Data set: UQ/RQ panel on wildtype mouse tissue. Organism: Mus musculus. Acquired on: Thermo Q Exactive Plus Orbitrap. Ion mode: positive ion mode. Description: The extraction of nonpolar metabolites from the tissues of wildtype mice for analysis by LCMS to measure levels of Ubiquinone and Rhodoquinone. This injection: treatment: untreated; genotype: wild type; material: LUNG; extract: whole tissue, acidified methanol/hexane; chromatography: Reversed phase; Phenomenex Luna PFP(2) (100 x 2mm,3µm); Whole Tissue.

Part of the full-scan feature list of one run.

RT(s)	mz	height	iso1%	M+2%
500	799.577	4.7e4	-	-
500	743.419	3.7e4	-	-
500	916.692	3.3e4	-	-
500	961.719	3.1e4	-	-
500	793.562	3.0e4	-	-
500	821.588	2.8e4	-	-
500	930.719	2.6e4	-	-
500	688.402	2.4e4	-	-
500	761.595	2.4e4	-	-
500	648.459	2.4e4	-	-
500	831.631	2.4e4	-	-
500	719.478	2.3e4	-	-
500	635.412	4.5e4	-	-
500	837.579	4.5e4	-	-
500	993.671	3.5e4	-	-
500	723.479	2.6e4	-	-
501	861.610	4.4e4	-	-
501	770.623	3.3e4	-	-
501	802.603	2.9e4	-	-
501	925.704	6.6e4	71	-
501	949.668	5.9e4	-	-
501	924.749	4.8e4	-	-
501	906.672	4.1e4	-	-
501	677.475	3.6e4	-	-
501	859.675	3.5e4	-	-
501	616.626	3.2e4	-	-
501	766.523	3.0e4	71	-
501	637.395	2.9e4	-	-
501	737.474	2.8e4	-	-
501	751.493	2.6e4	-	-
501	666.460	2.5e4	-	-
501	815.540	2.5e4	-	-
501	700.402	2.4e4	-	-
501	671.460	2.4e4	-	-
501	650.435	2.4e4	64	-
501	761.587	2.3e4	-	-
501	801.610	6.8e4	-	-
501	899.742	6.2e4	-	-
501	929.699	5.1e4	48	-
501	731.542	4.8e4	-	-
501	953.718	4.8e4	55	-
501	923.632	4.7e4	-	-
501	775.433	4.6e4	-	-
501	813.621	4.0e4	-	-
501	605.528	3.9e4	-	-
501	845.625	3.9e4	80	-
501	647.460	3.8e4	-	-
501	759.579	3.5e4	-	-
501	793.548	3.5e4	-	-
501	947.710	3.4e4	-	-
501	753.490	3.4e4	-	-
501	827.606	3.2e4	-	-
501	707.476	3.2e4	-	-
501	721.489	3.1e4	-	-
501	688.514	2.7e4	-	-
501	830.640	2.6e4	-	-
501	609.357	2.6e4	35	-
501	672.520	2.3e4	-	-
502	899.725	5.4e4	-	-
502	679.459	4.6e4	-	-
502	901.690	3.5e4	-	-
502	862.636	3.5e4	-	-
502	916.687	3.4e4	-	-
502	872.743	3.3e4	-	-
502	942.733	3.2e4	-	-
502	675.501	3.1e4	-	-
502	903.615	3.1e4	61	-
502	968.646	3.0e4	-	-
502	963.741	3.0e4	-	-
502	965.694	2.8e4	-	-
502	645.450	2.5e4	-	-
502	777.578	2.5e4	-	-
502	810.557	2.4e4	-	-
502	758.447	2.4e4	-	-
502	821.586	2.3e4	-	-
502	647.474	4.0e4	-	-
502	971.749	2.4e4	-	-
503	723.474	2.5e4	-	-
503	621.432	6.0e4	-	-
503	723.487	3.0e4	-	-
503	925.704	6.6e4	-	-
503	941.728	6.3e4	-	-
503	639.353	5.2e4	-	-
503	683.380	5.1e4	-	-
503	967.648	5.0e4	-	-
503	880.597	5.0e4	-	-
503	861.637	3.9e4	-	-
503	787.592	3.9e4	-	-
503	743.433	3.7e4	-	-
503	833.564	3.6e4	-	-
503	851.579	3.0e4	-	-
503	957.710	3.0e4	-	-
503	673.488	3.0e4	58	-
503	777.575	2.9e4	-	-
503	942.718	2.8e4	-	-
503	995.680	2.6e4	54	-
503	749.532	2.6e4	-	-
503	667.408	2.5e4	-	-
503	830.649	2.5e4	-	-
503	688.390	2.4e4	-	-
